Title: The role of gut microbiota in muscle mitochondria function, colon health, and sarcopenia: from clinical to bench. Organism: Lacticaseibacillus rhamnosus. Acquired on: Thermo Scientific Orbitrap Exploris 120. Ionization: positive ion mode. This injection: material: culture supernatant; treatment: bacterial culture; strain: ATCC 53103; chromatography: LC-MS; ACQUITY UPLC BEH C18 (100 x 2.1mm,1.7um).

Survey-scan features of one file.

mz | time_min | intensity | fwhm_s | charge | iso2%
1132.8 | 0.29 | 9.4e6 | 4 | 1 | -
1088.8 | 0.29 | 9.0e6 | 3 | 1 | -
663.5 | 0.30 | 1.0e8 | 3 | 1 | -
641.5 | 0.30 | 8.0e7 | 3 | 1 | -
664.0 | 0.30 | 7.8e7 | 3 | 1 | -
686.0 | 0.30 | 7.2e7 | 2 | 1 | -
642.0 | 0.30 | 5.8e7 | 3 | 1 | -
671.5 | 0.30 | 3.3e7 | 2 | - | -
649.5 | 0.30 | 3.2e7 | 3 | - | -
619.4 | 0.30 | 2.9e7 | 5 | 1 | -
650.5 | 0.30 | 2.6e7 | 3 | 1 | -
662.5 | 0.30 | 2.5e7 | 3 | - | -
672.0 | 0.30 | 2.4e7 | 2 | 1 | 28
684.5 | 0.30 | 2.2e7 | 2 | - | -
663.0 | 0.30 | 1.9e7 | 3 | - | -
619.9 | 0.30 | 1.9e7 | 5 | - | -
650.0 | 0.30 | 1.8e7 | 3 | - | -
640.5 | 0.30 | 1.8e7 | 4 | - | -
627.5 | 0.30 | 1.7e7 | 3 | - | -
628.5 | 0.30 | 1.7e7 | 3 | - | -
651.0 | 0.30 | 1.6e7 | 3 | 1 | -
628.0 | 0.30 | 1.5e7 | 2 | - | -
636.5 | 0.30 | 1.4e7 | 3 | 1 | -
629.0 | 0.30 | 1.3e7 | 3 | 1 | -
636.9 | 0.30 | 1.2e7 | 4 | - | -
1092.8 | 0.30 | 1.1e7 | 3 | - | -
1048.8 | 0.30 | 1.0e7 | 2 | 1 | 27
1004.7 | 0.30 | 1.0e7 | 6 | 1 | 16
685.5 | 0.31 | 9.0e7 | 3 | 1 | -
707.5 | 0.31 | 7.5e7 | 3 | 1 | 15
708.0 | 0.31 | 5.6e7 | 3 | 1 | -
729.5 | 0.31 | 5.3e7 | 2 | 1 | -
730.0 | 0.31 | 4.0e7 | 2 | - | -
621.5 | 0.31 | 2.6e7 | 3 | 1 | -
672.5 | 0.31 | 2.4e7 | 3 | 1 | -
622.0 | 0.31 | 2.0e7 | 3 | - | -
694.5 | 0.31 | 1.9e7 | 5 | 1 | -
694.0 | 0.31 | 1.8e7 | 2 | - | -
685.0 | 0.31 | 1.7e7 | 2 | - | -
715.5 | 0.31 | 1.5e7 | 3 | - | -
695.0 | 0.31 | 1.4e7 | 3 | - | -
706.5 | 0.31 | 1.4e7 | 2 | - | -
658.5 | 0.31 | 1.4e7 | 2 | 1 | -
644.5 | 0.31 | 1.1e7 | 3 | - | -
629.5 | 0.31 | 1.1e7 | 4 | - | -
728.5 | 0.31 | 1.1e7 | 4 | - | -
729.0 | 0.31 | 1.1e7 | 3 | - | -
680.5 | 0.31 | 9.8e6 | 3 | 1 | -
1136.9 | 0.31 | 8.8e6 | 3 | - | -
751.5 | 0.32 | 3.5e7 | 2 | 1 | 21
665.5 | 0.32 | 3.2e7 | 2 | 1 | -
752.0 | 0.32 | 3.0e7 | 2 | 1 | 24
666.0 | 0.32 | 2.5e7 | 3 | - | -
774.1 | 0.32 | 1.4e7 | 2 | - | -
597.9 | 0.32 | 1.3e7 | 2 | - | -
824.5 | 0.32 | 1.3e7 | 7 | - | -
795.6 | 0.32 | 1.0e7 | 2 | - | -
575.4 | 0.33 | 3.8e7 | 2 | 1 | 28
597.4 | 0.33 | 3.6e7 | 3 | 1 | 27
915.1 | 0.33 | 3.5e7 | 3 | 1 | -
645.0 | 0.33 | 2.5e7 | 3 | 1 | -
553.9 | 0.33 | 2.3e7 | 5 | - | -
575.9 | 0.33 | 2.2e7 | 3 | - | -
531.9 | 0.33 | 2.0e7 | 2 | - | -
533.4 | 0.33 | 1.8e7 | 2 | - | -
916.7 | 0.33 | 1.7e7 | 3 | 1 | -
695.0 | 0.33 | 1.6e7 | 3 | - | -
689.1 | 0.33 | 1.5e7 | 2 | - | -
555.4 | 0.33 | 1.4e7 | 2 | - | -
912.6 | 0.33 | 1.4e7 | 4 | - | -
511.4 | 0.33 | 1.3e7 | 3 | - | -
957.7 | 0.33 | 1.2e7 | 3 | - | -
868.6 | 0.33 | 1.2e7 | 4 | - | -
956.7 | 0.33 | 1.1e7 | 3 | - | -
102.1 | 0.33 | 1.1e7 | 15 | - | -
1000.7 | 0.33 | 1.1e7 | 3 | 1 | -
509.8 | 0.33 | 1.0e7 | 3 | - | -
1068.7 | 0.33 | 9.9e6 | 5 | 1 | -
923.6 | 0.33 | 9.8e6 | 4 | - | -
945.7 | 0.33 | 9.6e6 | 3 | 1 | -
946.2 | 0.33 | 9.3e6 | 3 | - | -
834.5 | 0.33 | 9.3e6 | 3 | - | -
533.9 | 0.33 | 9.0e6 | 3 | - | -
826.5 | 0.34 | 7.9e7 | 3 | 1 | 16
848.6 | 0.34 | 7.7e7 | 3 | 1 | -
804.5 | 0.34 | 6.9e7 | 3 | 1 | 12
782.5 | 0.34 | 6.2e7 | 3 | 1 | 19
805.0 | 0.34 | 6.1e7 | 3 | 1 | 12
849.1 | 0.34 | 6.1e7 | 3 | 1 | -
871.1 | 0.34 | 5.7e7 | 3 | 1 | -
827.0 | 0.34 | 5.6e7 | 3 | - | -
892.6 | 0.34 | 5.6e7 | 3 | 1 | -
870.6 | 0.34 | 5.2e7 | 3 | 1 | -
783.0 | 0.34 | 5.2e7 | 3 | 1 | -
760.5 | 0.34 | 5.0e7 | 3 | 1 | -
761.0 | 0.34 | 4.8e7 | 3 | 1 | -
893.1 | 0.34 | 4.4e7 | 3 | 1 | -
738.5 | 0.34 | 3.7e7 | 3 | 1 | -
914.6 | 0.34 | 3.5e7 | 5 | 1 | -
959.2 | 0.34 | 3.5e7 | 3 | 1 | -
739.0 | 0.34 | 3.4e7 | 3 | 1 | -
645.4 | 0.34 | 3.3e7 | 3 | - | -
958.7 | 0.34 | 3.2e7 | 5 | 1 | 27
660.1 | 0.34 | 3.1e7 | 3 | - | -
937.2 | 0.34 | 3.1e7 | 3 | 1 | -
980.7 | 0.34 | 2.8e7 | 3 | 1 | 18
1002.7 | 0.34 | 2.8e7 | 5 | 1 | -
716.5 | 0.34 | 2.7e7 | 3 | 1 | -
747.8 | 0.34 | 2.6e7 | 3 | 1 | -
615.7 | 0.34 | 2.5e7 | 3 | 1 | -
616.1 | 0.34 | 2.5e7 | 3 | 1 | -
703.8 | 0.34 | 2.4e7 | 3 | 1 | -
704.2 | 0.34 | 2.2e7 | 3 | - | -
689.5 | 0.34 | 2.2e7 | 4 | - | -
717.0 | 0.34 | 2.1e7 | 3 | 1 | -
937.7 | 0.34 | 2.0e7 | 3 | 1 | -
748.5 | 0.34 | 1.9e7 | 3 | - | -
719.2 | 0.34 | 1.9e7 | 3 | - | -
660.4 | 0.34 | 1.8e7 | 3 | - | -
601.0 | 0.34 | 1.8e7 | 2 | 1 | -
763.2 | 0.34 | 1.7e7 | 3 | - | -
631.1 | 0.34 | 1.7e7 | 3 | - | -
704.5 | 0.34 | 1.7e7 | 3 | - | -
762.5 | 0.34 | 1.6e7 | 3 | 1 | -
777.5 | 0.34 | 1.6e7 | 5 | - | -
1046.7 | 0.34 | 1.5e7 | 4 | 1 | -
792.2 | 0.34 | 1.5e7 | 3 | - | -
689.8 | 0.34 | 1.2e7 | 3 | - | -
1069.2 | 0.34 | 1.2e7 | 3 | 1 | -
739.2 | 0.34 | 1.0e7 | 3 | 1 | -
967.7 | 0.34 | 9.4e6 | 5 | 1 | -
924.1 | 0.34 | 9.0e6 | 3 | - | -
586.7 | 0.34 | 8.8e6 | 3 | - | -
709.8 | 0.34 | 8.8e6 | 3 | - | -
945.2 | 0.34 | 8.7e6 | 3 | - | -
981.2 | 0.35 | 3.3e7 | 3 | 1 | -
630.7 | 0.35 | 3.1e7 | 3 | - | -
630.4 | 0.35 | 3.0e7 | 3 | 1 | -
659.8 | 0.35 | 2.8e7 | 3 | 1 | -
718.5 | 0.35 | 2.7e7 | 3 | 1 | -
748.2 | 0.35 | 2.7e7 | 3 | - | -
1003.2 | 0.35 | 2.6e7 | 3 | 1 | -
718.8 | 0.35 | 2.6e7 | 3 | 1 | -
733.5 | 0.35 | 2.5e7 | 3 | 1 | 8
733.2 | 0.35 | 2.4e7 | 3 | 1 | -
762.9 | 0.35 | 2.4e7 | 3 | 1 | -
1025.2 | 0.35 | 2.3e7 | 3 | 1 | -
674.8 | 0.35 | 2.3e7 | 3 | 1 | -
1024.7 | 0.35 | 2.2e7 | 3 | 1 | 16
674.4 | 0.35 | 2.1e7 | 3 | 1 | -
733.8 | 0.35 | 2.1e7 | 3 | - | -
645.8 | 0.35 | 1.9e7 | 4 | - | -
1047.2 | 0.35 | 1.8e7 | 3 | 1 | -
601.4 | 0.35 | 1.6e7 | 3 | - | -
675.1 | 0.35 | 1.5e7 | 3 | 1 | -
616.4 | 0.35 | 1.3e7 | 3 | - | -
777.9 | 0.35 | 1.1e7 | 3 | - | -
792.5 | 0.35 | 9.4e6 | 3 | - | -
586.4 | 0.35 | 8.3e6 | 5 | - | -
780.5 | 0.36 | 1.6e7 | 5 | - | -
465.3 | 0.38 | 1.9e7 | 5 | - | -
487.3 | 0.38 | 1.3e7 | 3 | 1 | -
692.4 | 0.39 | 5.4e7 | 9 | - | -
421.3 | 0.39 | 3.8e7 | 5 | 1 | -
736.4 | 0.39 | 3.7e7 | 5 | - | -
399.2 | 0.39 | 3.4e7 | 5 | - | -
443.3 | 0.39 | 2.7e7 | 5 | 1 | -
377.2 | 0.39 | 1.4e7 | 5 | - | -
421.8 | 0.39 | 1.4e7 | 5 | - | -
443.8 | 0.39 | 1.2e7 | 5 | - | -
379.2 | 0.39 | 1.2e7 | 5 | - | -
696.4 | 0.40 | 1.5e7 | 6 | - | -
509.4 | 0.43 | 2.1e7 | 3 | - | -
872.6 | 0.43 | 1.8e7 | 3 | 1 | -
169.1 | 0.43 | 1.6e7 | 3 | - | -
1000.7 | 0.43 | 1.6e7 | 3 | 1 | -
956.6 | 0.43 | 1.6e7 | 2 | 1 | -
1112.8 | 0.43 | 1.1e7 | 3 | - | -
1044.7 | 0.43 | 1.0e7 | 3 | - | -
1077.3 | 0.43 | 1.0e7 | 3 | 1 | -
1099.3 | 0.43 | 9.7e6 | 4 | 1 | -
1077.8 | 0.43 | 9.3e6 | 3 | - | -
1113.3 | 0.43 | 9.2e6 | 12 | 1 | -
509.9 | 0.43 | 8.8e6 | 3 | - | -
1055.2 | 0.43 | 8.6e6 | 9 | - | -
1098.8 | 0.43 | 8.4e6 | 3 | 1 | -
553.4 | 0.44 | 6.2e7 | 3 | 1 | -
575.4 | 0.44 | 5.8e7 | 3 | - | -
893.1 | 0.44 | 4.8e7 | 3 | 1 | -
575.9 | 0.44 | 4.5e7 | 2 | - | -
870.6 | 0.44 | 4.3e7 | 3 | 1 | -
553.9 | 0.44 | 3.8e7 | 3 | - | -
531.4 | 0.44 | 3.8e7 | 3 | 1 | -
871.1 | 0.44 | 3.6e7 | 3 | 1 | -
533.4 | 0.44 | 3.3e7 | 2 | - | -
848.6 | 0.44 | 2.6e7 | 3 | 1 | -
531.9 | 0.44 | 2.6e7 | 3 | - | -
849.1 | 0.44 | 2.3e7 | 3 | 1 | -
826.6 | 0.44 | 1.8e7 | 3 | 1 | -
827.1 | 0.44 | 1.4e7 | 2 | - | -
880.1 | 0.44 | 1.1e7 | 2 | - | -
913.6 | 0.44 | 1.0e7 | 3 | - | -
489.4 | 0.44 | 9.6e6 | 2 | - | -
892.1 | 0.44 | 9.3e6 | 2 | - | -
959.2 | 0.45 | 6.4e7 | 3 | 1 | -
936.7 | 0.45 | 6.4e7 | 3 | 1 | 15
110.1 | 0.45 | 6.3e7 | 3 | 1 | -
937.2 | 0.45 | 6.1e7 | 3 | 1 | -
958.7 | 0.45 | 5.9e7 | 3 | 1 | 22
597.4 | 0.45 | 5.7e7 | 3 | - | -
914.6 | 0.45 | 5.3e7 | 3 | 1 | -
915.1 | 0.45 | 4.9e7 | 3 | - | -
619.4 | 0.45 | 4.6e7 | 4 | 1 | -
892.6 | 0.45 | 4.6e7 | 3 | 1 | 11
619.9 | 0.45 | 3.4e7 | 3 | - | -
641.9 | 0.45 | 2.4e7 | 3 | - | -
871.1 | 0.45 | 2.2e7 | 2 | 1 | -
923.6 | 0.45 | 1.9e7 | 3 | 1 | -
945.7 | 0.45 | 1.6e7 | 3 | 1 | -
945.1 | 0.45 | 1.6e7 | 3 | 1 | -
901.6 | 0.45 | 1.5e7 | 3 | 1 | -
879.6 | 0.45 | 1.5e7 | 3 | - | -
944.6 | 0.45 | 1.4e7 | 3 | - | -
901.1 | 0.45 | 1.4e7 | 3 | 1 | -
175.1 | 0.45 | 1.4e7 | 3 | - | -
931.6 | 0.45 | 1.3e7 | 3 | 1 | -
923.1 | 0.45 | 1.3e7 | 3 | 1 | -
900.6 | 0.45 | 1.2e7 | 3 | - | -
935.6 | 0.45 | 1.2e7 | 3 | - | -
922.6 | 0.45 | 1.1e7 | 3 | - | -
660.1 | 0.45 | 1.1e7 | 3 | - | -
914.1 | 0.45 | 1.1e7 | 4 | - | -
980.2 | 0.45 | 1.1e7 | 3 | - | -
936.1 | 0.45 | 1.1e7 | 3 | - | -
879.1 | 0.45 | 1.0e7 | 4 | - | -
878.6 | 0.45 | 1.0e7 | 3 | - | -
857.6 | 0.45 | 9.5e6 | 3 | - | -
835.6 | 0.45 | 8.9e6 | 4 | - | -
856.6 | 0.45 | 8.6e6 | 5 | - | -
909.6 | 0.45 | 8.4e6 | 5 | 1 | -
887.6 | 0.45 | 8.3e6 | 3 | 1 | -
891.6 | 0.45 | 8.3e6 | 4 | - | -
858.1 | 0.45 | 8.2e6 | 2 | - | -
910.1 | 0.45 | 8.1e6 | 3 | - | -
981.2 | 0.46 | 7.4e7 | 3 | 1 | 5
1002.7 | 0.46 | 7.0e7 | 3 | 1 | 16
980.7 | 0.46 | 7.0e7 | 3 | 1 | -
1003.2 | 0.46 | 7.0e7 | 3 | 1 | -
1025.2 | 0.46 | 5.7e7 | 3 | 1 | -
1024.7 | 0.46 | 5.1e7 | 3 | 1 | 15
641.4 | 0.46 | 3.2e7 | 3 | 1 | -
967.7 | 0.46 | 2.6e7 | 3 | 1 | -
674.8 | 0.46 | 2.2e7 | 3 | - | -
663.4 | 0.46 | 2.2e7 | 3 | 1 | -
966.7 | 0.46 | 2.0e7 | 3 | - | -
967.2 | 0.46 | 2.0e7 | 3 | 1 | -
988.7 | 0.46 | 1.9e7 | 3 | 1 | -
674.5 | 0.46 | 1.9e7 | 3 | - | -
1011.7 | 0.46 | 1.9e7 | 3 | 1 | -
685.5 | 0.46 | 1.8e7 | 3 | 1 | -
663.9 | 0.46 | 1.8e7 | 3 | - | -
1011.2 | 0.46 | 1.7e7 | 3 | 1 | -
990.2 | 0.46 | 1.6e7 | 3 | - | -
1002.2 | 0.46 | 1.5e7 | 3 | - | -
989.2 | 0.46 | 1.5e7 | 3 | - | -
1010.7 | 0.46 | 1.4e7 | 3 | - | -
979.7 | 0.46 | 1.4e7 | 2 | - | -
686.0 | 0.46 | 1.4e7 | 2 | - | -
953.7 | 0.46 | 1.2e7 | 3 | 1 | -
997.7 | 0.46 | 1.2e7 | 3 | 1 | -
1023.7 | 0.46 | 1.2e7 | 3 | - | -
975.7 | 0.46 | 1.2e7 | 5 | 1 | -
707.5 | 0.46 | 1.2e7 | 3 | 1 | -
675.1 | 0.46 | 1.2e7 | 3 | - | -
976.2 | 0.46 | 1.1e7 | 3 | - | -
1024.2 | 0.46 | 1.1e7 | 5 | - | -
954.2 | 0.46 | 1.0e7 | 3 | - | -
1045.7 | 0.46 | 8.9e6 | 6 | - | -
1046.2 | 0.46 | 8.9e6 | 3 | - | -
665.5 | 0.46 | 8.7e6 | 2 | - | -
932.1 | 0.46 | 8.4e6 | 3 | - | -
704.2 | 0.48 | 5.9e7 | 3 | 1 | -
703.8 | 0.48 | 5.6e7 | 3 | 1 | 7
718.5 | 0.48 | 5.6e7 | 3 | 1 | 6
689.1 | 0.48 | 4.0e7 | 3 | 1 | -
1046.7 | 0.48 | 3.6e7 | 3 | 1 | 18
704.5 | 0.48 | 3.6e7 | 3 | - | -
1047.2 | 0.48 | 3.6e7 | 3 | 1 | -
689.5 | 0.48 | 3.5e7 | 3 | - | -
1069.2 | 0.48 | 2.7e7 | 3 | 1 | -
689.8 | 0.48 | 2.6e7 | 3 | - | -
652.4 | 0.48 | 2.5e7 | 7 | - | -
1068.7 | 0.48 | 2.3e7 | 3 | 1 | -
710.2 | 0.48 | 1.6e7 | 3 | - | -
695.1 | 0.48 | 1.5e7 | 3 | - | -
1090.7 | 0.48 | 1.4e7 | 4 | 1 | -
709.2 | 0.48 | 1.3e7 | 3 | - | -
1033.7 | 0.48 | 1.2e7 | 3 | 1 | -
1032.7 | 0.48 | 1.1e7 | 6 | - | -
703.5 | 0.48 | 9.9e6 | 5 | - | -
1033.2 | 0.48 | 9.7e6 | 7 | 1 | -
694.8 | 0.48 | 8.8e6 | 3 | - | -
680.5 | 0.48 | 8.1e6 | 3 | - | -
733.5 | 0.49 | 6.8e7 | 3 | 1 | -
718.8 | 0.49 | 6.1e7 | 3 | 1 | 5
733.2 | 0.49 | 5.7e7 | 3 | 1 | -
748.2 | 0.49 | 5.6e7 | 4 | 1 | -
733.8 | 0.49 | 5.4e7 | 3 | - | -
747.8 | 0.49 | 4.3e7 | 4 | 1 | -
748.5 | 0.49 | 4.3e7 | 4 | - | -
719.2 | 0.49 | 4.2e7 | 3 | 1 | -
724.5 | 0.49 | 1.9e7 | 3 | - | -
709.8 | 0.49 | 1.8e7 | 3 | - | -
723.8 | 0.49 | 1.7e7 | 3 | 1 | -
709.5 | 0.49 | 1.6e7 | 3 | 1 | -
1091.2 | 0.49 | 1.6e7 | 5 | 1 | -
696.4 | 0.49 | 1.6e7 | 8 | - | -
821.6 | 0.49 | 1.4e7 | 9 | 1 | -
724.2 | 0.49 | 1.4e7 | 3 | 1 | -
732.8 | 0.49 | 1.3e7 | 3 | - | -
718.2 | 0.49 | 1.3e7 | 4 | - | -
747.5 | 0.49 | 1.3e7 | 5 | - | -
821.3 | 0.49 | 1.2e7 | 9 | 1 | -
717.8 | 0.49 | 1.1e7 | 4 | - | -
747.2 | 0.49 | 9.6e6 | 4 | - | -
700.5 | 0.49 | 9.2e6 | 3 | - | -
715.2 | 0.49 | 9.0e6 | 3 | - | -
762.9 | 0.50 | 4.4e7 | 5 | 1 | -
762.5 | 0.50 | 3.2e7 | 5 | 1 | -
763.2 | 0.50 | 2.7e7 | 4 | - | -
806.9 | 0.50 | 1.4e7 | 10 | 1 | -
836.3 | 0.50 | 1.4e7 | 8 | 1 | -
821.9 | 0.50 | 1.2e7 | 9 | - | -
738.8 | 0.50 | 1.2e7 | 5 | 1 | -
806.6 | 0.50 | 1.2e7 | 11 | 1 | -
850.9 | 0.50 | 1.0e7 | 9 | 1 | -
753.5 | 0.50 | 9.8e6 | 5 | 1 | -
835.9 | 0.50 | 9.5e6 | 9 | 1 | -
754.2 | 0.50 | 9.2e6 | 6 | - | -
807.2 | 0.50 | 8.9e6 | 10 | 1 | -
753.2 | 0.50 | 8.6e6 | 5 | - | -
195.1 | 0.51 | 6.3e7 | 3 | 1 | -
151.1 | 0.51 | 1.3e7 | 3 | - | -
753.8 | 0.51 | 1.1e7 | 5 | - | -
836.6 | 0.51 | 9.0e6 | 9 | - | -
792.5 | 0.52 | 1.3e7 | 6 | - | -
650.4 | 0.52 | 1.2e7 | 5 | 1 | -
768.5 | 0.52 | 8.3e6 | 5 | - | -
239.1 | 0.53 | 1.0e8 | 3 | 1 | -
777.5 | 0.53 | 2.5e7 | 6 | - | -
777.2 | 0.53 | 2.1e7 | 5 | 1 | -
777.9 | 0.53 | 2.0e7 | 5 | - | -
792.2 | 0.53 | 1.6e7 | 7 | - | -
256.2 | 0.53 | 1.4e7 | 3 | - | -
650.9 | 0.53 | 1.1e7 | 4 | - | -
126.1 | 0.54 | 8.2e7 | 3 | 1 | -
672.4 | 0.54 | 2.5e7 | 5 | 1 | -
673.0 | 0.54 | 1.8e7 | 5 | 1 | -
149.1 | 0.54 | 1.8e7 | 3 | 1 | -
487.3 | 0.54 | 1.1e7 | 11 | 1 | -
108.0 | 0.54 | 9.8e6 | 3 | - | -
401.3 | 0.54 | 9.4e6 | 10 | - | -
423.3 | 0.54 | 9.0e6 | 11 | - | -
300.2 | 0.55 | 8.0e7 | 4 | 1 | -
283.2 | 0.55 | 6.8e7 | 4 | 1 | -
791.9 | 0.55 | 1.2e7 | 9 | 1 | -
305.2 | 0.55 | 1.0e7 | 3 | - | -
328.2 | 0.55 | 9.2e6 | 3 | - | -
695.0 | 0.56 | 3.7e7 | 5 | 1 | -
694.5 | 0.57 | 4.9e7 | 5 | 1 | -
81.0 | 0.57 | 1.1e7 | 2 | - | -
372.3 | 0.57 | 9.8e6 | 4 | - | -
367.2 | 0.57 | 9.5e6 | 4 | - | -
349.2 | 0.57 | 8.2e6 | 4 | - | -
384.2 | 0.57 | 8.2e6 | 5 | - | -
344.2 | 0.59 | 1.4e8 | 3 | 1 | -
716.5 | 0.59 | 9.1e7 | 4 | 1 | -
717.0 | 0.59 | 6.6e7 | 5 | 1 | -
428.2 | 0.59 | 4.4e7 | 4 | 1 | -
327.2 | 0.59 | 3.1e7 | 3 | - | -
411.2 | 0.59 | 1.2e7 | 3 | - | -
703.5 | 0.59 | 1.1e7 | 3 | - | -
388.3 | 0.60 | 1.9e8 | 3 | 1 | 3
738.5 | 0.60 | 1.1e8 | 4 | 1 | -
739.0 | 0.60 | 9.5e7 | 4 | 1 | 4
371.2 | 0.60 | 1.1e7 | 3 | - | -
393.2 | 0.60 | 9.6e6 | 3 | - | -
726.0 | 0.60 | 9.1e6 | 4 | - | -
760.5 | 0.61 | 1.4e8 | 5 | 1 | -
761.0 | 0.61 | 1.2e8 | 5 | 1 | -
472.3 | 0.61 | 1.1e8 | 5 | 1 | -
759.5 | 0.61 | 1.5e7 | 6 | - | -
725.5 | 0.61 | 1.4e7 | 4 | 1 | -
724.5 | 0.61 | 8.4e6 | 5 | - | -
432.3 | 0.63 | 2.4e8 | 4 | 1 | 4
516.3 | 0.63 | 2.0e8 | 5 | 1 | -
782.5 | 0.63 | 1.8e8 | 4 | 1 | -
783.0 | 0.63 | 1.4e8 | 4 | 1 | -
769.5 | 0.63 | 2.0e7 | 4 | 1 | -
747.5 | 0.63 | 1.3e7 | 5 | - | -
